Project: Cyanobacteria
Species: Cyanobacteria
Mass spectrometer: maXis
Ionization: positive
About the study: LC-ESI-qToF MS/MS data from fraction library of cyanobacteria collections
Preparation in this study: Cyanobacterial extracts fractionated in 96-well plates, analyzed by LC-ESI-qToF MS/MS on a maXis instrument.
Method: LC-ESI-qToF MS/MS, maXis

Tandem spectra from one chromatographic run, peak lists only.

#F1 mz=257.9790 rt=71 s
"m/z (Th)","Abundance"
"178.9450","100"
"134.9564","41"
"207.1691","16"
"196.9558","13"
"212.9681","12"
"185.1394","11"
"189.1649","11"
"214.9642","11"
"123.8868","10"
"149.9478","10"
"177.9447","10"
"197.9688","10"
"141.9939","9"
"165.1638","9"
"216.9502","9"
"179.9579","9"
"213.9849","9"
"214.9438","9"
"180.1339","9"
"93.0677","9"
"133.9067","9"
"190.1738","9"
"239.1493","9"
"180.9379","8"
"123.1193","8"
"164.9250","8"
"187.9693","8"
"169.1176","8"

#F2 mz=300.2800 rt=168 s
"m/z (Th)","Abundance"
"300.2765","100"
"257.2445","16"
"162.9720","14"
"140.1424","13"
"240.9876","13"
"263.7273","8"
"186.0561","7"
"257.9774","7"
"264.2287","7"
"203.1467","7"
"213.0283","6"
"223.9390","6"
"258.1110","6"
"267.0248","6"
"280.2560","6"
"220.1004","6"
"222.0113","6"
"151.1152","6"
"208.9635","6"
"268.9406","6"
"298.1239","6"
"147.1172","6"
"163.9783","6"
"222.9394","6"
"222.9632","6"
"280.0761","6"
"285.1754","6"
"279.0877","5"

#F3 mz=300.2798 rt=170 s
"m/z (Th)","Abundance"
"300.2760","100"
"162.9733","8"
"219.0960","7"
"220.1019","6"
"240.9813","6"
"263.7289","5"
"140.1471","4"
"257.2433","4"
"249.1066","3"
"155.1792","3"
"102.9986","3"
"206.9115","3"
"258.2549","3"
"221.0978","3"
"221.9213","3"
"235.1706","3"
"242.0732","3"
"218.1541","3"
"223.1267","3"
"262.1096","3"
"281.1230","3"
"297.1305","3"
"141.1520","3"
"169.0169","3"
"171.1271","3"
"238.0182","3"
"258.9078","3"
"126.1010","2"

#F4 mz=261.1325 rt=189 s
"m/z (Th)","Abundance"
"261.1319","100"
"203.1046","11"
"219.9308","11"
"121.1006","10"
"202.1046","9"
"218.9019","9"
"209.0589","9"
"121.0765","9"
"204.0844","9"
"175.0105","9"
"215.0583","9"
"233.0368","9"
"235.0251","8"
"251.0490","8"
"185.9330","8"
"253.0682","8"
"214.9445","8"
"125.0574","7"
"191.1458","7"
"175.9517","7"
"201.0731","7"
"247.8177","7"
"259.2768","7"
"181.1224","7"
"162.9722","7"
"259.1006","7"
"133.9414","6"
"155.9938","6"

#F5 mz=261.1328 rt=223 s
"m/z (Th)","Abundance"
"146.9751","100"
"120.9758","81"
"133.1042","78"
"174.9920","78"
"123.0754","75"
"178.9466","71"
"157.9884","70"
"131.0388","69"
"180.9576","69"
"259.0812","69"
"152.0687","67"
"197.9749","67"
"205.1206","67"
"214.0699","66"
"215.1137","63"
"97.9892","62"
"251.8948","62"
"94.0710","60"
"222.9338","60"
"259.0139","59"
"259.2741","58"
"179.9634","56"
"187.1140","55"
"211.0636","55"
"235.1654","55"
"238.9438","53"
"259.1677","53"
"113.9678","52"

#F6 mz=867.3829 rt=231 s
"m/z (Th)","Abundance"
"453.1664","100"
"454.1677","34"
"455.1668","22"
"437.1899","11"
"456.1646","4"
"638.1842","3"
"811.8393","3"
"448.2413","3"
"343.2194","3"
"451.9741","3"
"745.4039","3"
"282.1056","3"
"438.1936","2"
"690.5211","2"
"780.7260","2"
"242.9230","2"
"481.7555","2"
"697.3370","2"
"767.9048","2"
"810.5071","2"
"511.2171","2"
"837.0121","2"
"295.1603","2"
"454.9196","2"
"685.0248","2"
"803.6710","2"
"289.0645","2"
"741.7188","2"

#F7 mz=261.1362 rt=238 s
"m/z (Th)","Abundance"
"179.9619","100"
"259.1644","99"
"162.9672","95"
"258.2787","93"
"242.1199","80"
"259.2794","77"
"143.0836","71"
"219.1020","71"
"186.9914","69"
"179.0913","68"
"207.0463","68"
"107.0844","67"
"247.1036","66"
"197.9807","65"
"207.1122","62"
"220.9323","62"
"244.1745","62"
"167.9785","60"
"206.0945","60"
"223.1002","60"
"259.1158","60"
"181.0919","59"
"213.1419","59"
"234.9120","59"
"257.0899","59"
"256.2600","57"
"205.0379","56"
"236.9818","56"

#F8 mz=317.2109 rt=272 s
"m/z (Th)","Abundance"
"317.2066","100"
"299.1959","21"
"315.2245","17"
"315.1134","9"
"300.1974","7"
"233.1155","6"
"258.2774","6"
"224.9231","5"
"193.0738","5"
"183.0899","5"
"162.9681","5"
"237.1409","5"
"107.9677","5"
"214.9150","5"
"226.1785","5"
"234.0341","5"
"301.2120","5"
"198.9336","5"
"277.1262","4"
"290.9791","4"
"315.1784","4"
"131.0865","4"
"239.0850","4"
"315.1555","4"
"298.3552","4"
"196.9510","4"
"229.1184","4"
"137.1272","4"

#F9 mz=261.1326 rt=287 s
"m/z (Th)","Abundance"
"261.1305","100"
"259.2800","11"
"259.0686","10"
"150.9052","9"
"219.0433","9"
"200.7628","8"
"189.9425","8"
"192.9359","8"
"241.1271","8"
"234.0254","8"
"186.9535","8"
"116.9835","7"
"162.9659","7"
"176.9511","7"
"259.1515","6"
"119.0853","6"
"169.0121","6"
"193.1157","6"
"237.9389","6"
"258.2811","6"
"220.1139","6"
"203.0366","6"
"209.1510","6"
"201.0083","6"
"245.1897","6"

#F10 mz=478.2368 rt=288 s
"m/z (Th)","Abundance"
"478.2326","100"
"250.1766","7"
"476.3488","3"
"408.2991","3"
"433.3036","3"
"133.0998","3"
"277.1501","3"
"399.9449","3"
"231.0603","3"
"394.9138","3"
"416.8452","3"
"407.4670","2"
"422.1937","2"
"193.1185","2"
"378.1667","2"
"475.1862","2"
"181.0145","2"
"346.8797","2"
"403.8472","2"
"351.1185","2"
"435.2115","2"
"476.3129","2"
"333.9323","2"
"354.8691","2"
"469.4764","2"
"252.0341","2"
"252.1447","2"
"347.1504","2"

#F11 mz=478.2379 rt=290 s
"m/z (Th)","Abundance"
"478.2330","100"
"476.3495","1"
"250.1772","1"

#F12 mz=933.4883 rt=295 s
"m/z (Th)","Abundance"
"478.2310","100"
"479.2351","42"
"480.2287","39"
"481.2330","9"
"482.2415","4"
"621.1832","3"
"382.7238","2"
"618.4034","2"
"382.0388","2"
"470.1833","2"
"877.3443","2"
"350.1714","2"
"450.2236","2"
"800.4011","2"
"187.0350","2"
"591.2825","2"

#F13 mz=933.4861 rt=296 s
"m/z (Th)","Abundance"
"478.2315","100"
"480.2291","46"
"479.2330","35"
"481.2304","10"
"482.2303","3"

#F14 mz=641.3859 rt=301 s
"m/z (Th)","Abundance"
"333.1999","100"
"287.1571","34"
"315.1919","26"
"207.0972","26"
"334.2098","19"
"316.1961","12"
"331.1612","12"
"247.1291","12"
"349.1667","10"
"238.1138","9"
"133.0583","9"
"218.1250","9"
"313.1896","9"
"206.1236","8"
"305.2049","8"
"158.9684","8"
"247.0692","8"
"190.9504","7"
"584.3627","7"
"241.7980","7"
"347.1381","7"
"355.1804","7"
"535.2581","7"
"168.0998","7"
"211.0549","7"
"301.0673","7"
"337.1877","7"
"333.1241","7"

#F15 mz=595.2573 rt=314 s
"m/z (Th)","Abundance"
"322.1868","100"
"302.8618","87"
"527.8143","87"
"509.1687","85"
"574.7643","85"
"361.3008","82"
"500.4770","80"
"135.0028","78"
"350.9085","78"
"287.3102","77"
"235.1008","75"
"457.2605","75"
"528.8757","73"
"592.3806","72"
"416.8358","70"
"159.1163","67"
"226.9483","67"
"467.1620","67"
"233.1913","65"
"447.3935","63"
"456.8648","63"
"487.8016","63"
"523.8209","63"
"306.8965","62"
"517.9022","60"
"548.8123","53"
"593.3124","52"

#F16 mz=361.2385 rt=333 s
"m/z (Th)","Abundance"
"359.2226","100"
"226.9499","85"
"317.2216","63"
"220.0874","61"
"136.0588","60"
"339.1059","59"
"233.1039","58"
"233.1829","56"
"304.8924","56"
"133.0791","54"
"196.8761","53"
"292.9216","53"
"359.1757","53"
"324.8620","52"
"201.1862","51"
"129.9907","49"
"245.1088","49"
"274.0837","49"
"286.1416","49"
"213.1248","48"
"359.1315","48"
"248.0936","47"
"278.1051","47"
"204.0760","46"
"279.1916","46"
"343.2491","46"
"301.1747","45"
"338.9043","45"

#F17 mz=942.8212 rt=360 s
"m/z (Th)","Abundance"
"482.8982","100"
"484.8927","76"
"480.8988","59"
"446.9152","27"
"408.9540","25"
"412.9376","23"
"410.9409","23"
"481.8948","22"
"485.9036","18"
"183.9946","14"
"486.8876","13"
"483.8965","10"
"444.9228","10"
"488.8863","10"
"372.9797","9"
"445.9248","9"
"449.9221","8"
"257.9493","8"
"294.9663","8"
"411.9497","8"
"446.9962","8"
"219.9730","8"
"448.9189","8"
"315.0062","8"
"871.7559","8"
"722.1588","7"
"471.4072","7"
"901.9120","7"

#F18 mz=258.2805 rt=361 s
"m/z (Th)","Abundance"
"258.2777","100"
"256.2986","48"
"174.1588","7"
"173.2040","7"
"201.1864","6"
"256.2604","6"
"198.9119","6"
"241.2790","6"
"177.1103","5"
"210.0072","5"
"169.1185","5"
"199.1730","5"
"219.0956","5"
"162.1364","5"
"211.2030","5"
"168.8132","5"
"228.0661","5"
"233.1558","5"
"84.9453","5"
"195.9587","5"
"197.9110","5"
"189.0853","4"
"201.9862","4"
"109.0981","4"
"121.1031","4"
"208.1739","4"
"151.0009","4"
"165.1611","4"

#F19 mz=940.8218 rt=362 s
"m/z (Th)","Abundance"
"482.8964","100"
"480.9010","51"
"484.8935","49"
"483.9045","26"
"446.9225","25"
"485.8846","22"
"408.9419","21"
"444.9166","17"
"410.9383","16"
"448.9153","14"
"315.0103","10"
"388.9631","10"
"481.9040","9"
"412.9430","9"
"352.9914","8"
"350.9856","8"
"588.2292","7"
"369.1760","7"
"390.1547","7"
"258.9858","6"
"355.0233","6"
"257.9458","6"
"804.9482","6"
"351.9816","6"
"844.8284","6"
"450.2839","6"
"526.9025","6"
"791.4807","6"

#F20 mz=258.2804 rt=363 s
"m/z (Th)","Abundance"
"258.2773","100"
"256.2988","71"
"118.9573","10"
"190.9727","9"
"211.1999","9"
"238.9349","8"
"109.0990","8"
"173.9695","8"
"219.0965","7"
"235.9141","7"
"125.0931","7"
"147.9373","7"
"240.2504","6"
"108.0859","6"
"146.1200","6"
"191.1647","6"
"134.9755","6"
"255.2388","6"
"223.0858","6"
"103.0717","6"
"256.2096","6"
"232.0598","6"
"207.1760","5"

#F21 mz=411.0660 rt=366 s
"m/z (Th)","Abundance"
"254.9888","100"
"411.0647","64"
"252.9922","55"
"409.0650","43"
"140.0488","31"
"153.0424","29"
"256.9891","22"
"343.2202","22"
"253.9968","17"
"255.9924","17"
"191.0170","15"
"189.0194","15"
"409.3734","14"
"148.9859","11"
"117.0747","11"
"199.0042","10"
"181.0454","10"
"371.1694","9"
"147.0790","9"
"160.9951","9"
"305.9218","9"
"176.8956","9"
"240.1700","9"
"254.9271","9"
"145.0578","9"
"122.9808","8"
"142.9756","8"
"193.0217","8"

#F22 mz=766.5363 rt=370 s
"m/z (Th)","Abundance"
"365.1553","100"
"766.5262","87"
"247.2101","79"
"469.2170","72"
"158.9634","69"
"657.2494","68"
"220.9413","65"
"666.4044","65"
"455.1655","63"
"335.1805","62"
"615.3583","62"
"740.4537","62"
"226.9475","60"
"484.2746","59"
"248.2062","57"
"498.8585","57"
"677.7092","57"
"134.0865","54"
"147.0813","54"
"470.8179","54"
"651.1508","53"
"362.9338","51"
"435.1777","51"
"560.8978","51"
"560.8571","44"
"750.4904","35"

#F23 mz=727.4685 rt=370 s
"m/z (Th)","Abundance"
"727.4587","100"
"723.5093","6"
"683.3223","4"
"272.9512","3"
"573.0874","3"
"721.8357","3"
"591.6605","3"
"656.7856","3"
"298.9302","3"
"724.5184","3"
"657.4795","3"
"687.5848","3"
"179.0995","3"
"436.9402","3"
"539.2305","3"
"656.3062","3"
"532.0997","3"
"685.4155","3"
"641.7892","3"
"718.7216","3"
"725.6320","3"
"287.1625","3"
"629.2407","3"
"670.9752","3"
"678.7412","3"
"161.0355","2"
"193.1184","2"
"334.2959","2"

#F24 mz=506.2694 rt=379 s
"m/z (Th)","Abundance"
"506.2629","100"
"164.1044","5"
"192.0989","4"
"214.0786","2"
"133.0624","1"
"434.2330","1"
"174.0900","1"
"421.2215","1"
"470.2759","1"
"238.2151","1"
"193.1063","1"
"166.0874","1"
"183.0955","1"
"155.0706","1"
"288.1784","1"
"454.2539","1"
"136.1101","1"
"184.0717","1"
"138.0844","1"
"148.0760","1"
"164.0537","1"
"434.8913","1"
"455.9982","1"
"165.1089","1"
"398.2704","1"
"162.0928","1"
"183.1197","1"
"171.0632","1"

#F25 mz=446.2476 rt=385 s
"m/z (Th)","Abundance"
"412.6611","100"
"339.1711","87"
"308.9573","83"
"372.2441","82"
"241.9123","77"
"353.9951","77"
"444.3259","75"
"394.2367","72"
"433.4103","72"
"177.1123","68"
"419.1841","68"
"427.3489","68"
"309.2372","67"
"360.2228","65"
"398.8421","65"
"429.3550","65"
"363.2026","63"
"250.9919","62"
"259.0328","62"
"369.1975","62"
"375.1837","62"
"187.0103","60"
"323.2311","60"
"341.1827","60"
"284.1010","58"

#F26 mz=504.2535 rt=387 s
"m/z (Th)","Abundance"
"504.2471","100"
"485.3465","4"
"502.3700","2"
"501.2846","1"
"382.7747","1"
"382.0236","1"
"171.0624","1"
"301.1746","1"
"316.8689","1"
"155.0660","1"
"232.1263","1"
"144.0772","1"
"177.1098","1"
"337.2683","1"
"398.1913","1"
"486.3531","1"
"212.0597","1"
"308.8565","1"
"359.1971","1"
"418.8956","1"
"479.7437","1"
"501.2267","1"
"226.9489","1"
"301.7898","1"
"404.0950","1"
"398.8906","1"
"265.1036","1"
"458.8122","1"

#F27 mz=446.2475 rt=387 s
"m/z (Th)","Abundance"
"446.2419","100"
"403.2353","2"
"324.2667","2"
"416.7353","1"
"129.9816","1"
"407.9169","1"
"221.8862","1"
"351.0027","1"
"266.1968","1"
"148.9532","1"
"384.8296","1"
"443.1487","1"
"295.1843","1"
"375.0611","1"
"379.8055","1"
"213.0840","1"
"390.3545","1"
"427.3251","1"
"443.2451","1"
"191.0634","1"
"226.9459","1"
"350.9244","1"
"136.1224","1"
"229.2063","1"
"380.8496","1"
"242.9292","1"
"412.8156","1"
"295.9953","1"

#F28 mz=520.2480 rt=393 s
"m/z (Th)","Abundance"
"520.2424","100"
"516.3146","2"
"492.9018","1"
"184.0231","1"
"468.8852","1"
"459.2810","1"
"459.9210","1"
"380.0380","1"
"280.9266","1"
"288.9222","1"
"243.0376","1"
"430.8167","1"
"198.0534","1"
"368.1624","1"
"483.8674","1"
"318.0673","1"
"518.3197","1"
"479.1419","1"
"500.2776","1"
"453.1466","1"
"483.1716","1"
"324.8832","1"
"336.0557","1"
"319.0335","1"
"353.2882","1"
"437.1855","1"
"301.1951","1"
"432.2095","1"

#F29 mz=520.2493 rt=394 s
"m/z (Th)","Abundance"
"520.2426","100"
"520.1871","1"

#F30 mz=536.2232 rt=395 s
"m/z (Th)","Abundance"
"536.2155","100"
"185.1263","10"
"199.1247","9"
"468.1741","9"
"534.6088","9"
"239.2637","8"
"351.1216","7"
"425.1754","7"
"491.8328","7"
"385.7980","7"
"508.0534","7"
"522.2422","7"
"472.9016","6"
"259.1131","6"
"283.8027","6"
"337.2570","6"
"358.0927","6"
"515.7763","6"
